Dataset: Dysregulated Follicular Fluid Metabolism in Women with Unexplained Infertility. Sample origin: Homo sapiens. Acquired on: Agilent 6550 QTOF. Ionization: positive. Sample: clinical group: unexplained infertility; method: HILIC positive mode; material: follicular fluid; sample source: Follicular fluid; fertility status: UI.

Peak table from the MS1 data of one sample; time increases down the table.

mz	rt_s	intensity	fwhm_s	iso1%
207.1225	1237	1.9e3	228	-
338.6855	1237	1.8e3	49	-
541.5332	1237	1.5e3	171	-
740.6639	1237	1.3e3	49	-
637.9646	1237	1.2e3	45	-
414.4024	1241	2.3e3	260	-
179.0561	1241	1.9e3	67	-
815.6973	1241	1.6e3	58	-
336.6880	1246	2.2e3	58	-
731.9931	1246	2.0e3	213	-
281.2927	1246	2.0e3	292	-
773.8512	1246	1.8e3	54	-
452.2490	1246	1.7e3	156	-
244.2609	1246	1.6e3	59	-
819.7058	1246	1.5e3	22	-
357.2958	1246	1.3e3	26	-
214.1351	1246	1.2e3	50	-
573.4625	1250	2.0e3	283	-
334.6908	1250	1.7e3	40	-
794.7797	1250	1.6e3	31	-
122.0709	1250	1.5e3	164	-
551.3228	1250	1.4e3	40	-
300.2878	1250	1.4e3	30	-
758.9141	1250	1.4e3	58	-
470.5746	1250	1.2e3	27	-
466.2646	1255	1.6e3	22	-
798.7735	1255	1.6e3	27	-
459.2456	1255	1.4e3	120	-
659.4784	1259	1.7e3	30	-
271.0996	1259	1.6e3	173	-
303.3045	1259	1.4e3	30	-
659.5050	1259	1.4e3	30	-
460.2616	1264	1.9e3	71	-
292.0590	1264	1.9e3	26	-
241.2010	1264	1.6e3	35	-
533.8383	1264	1.3e3	43	-
367.0908	1267	1.8e4	22	-
309.0376	1267	1.0e4	16	-
279.0166	1267	5.8e3	26	-
310.9225	1267	5.4e3	16	-
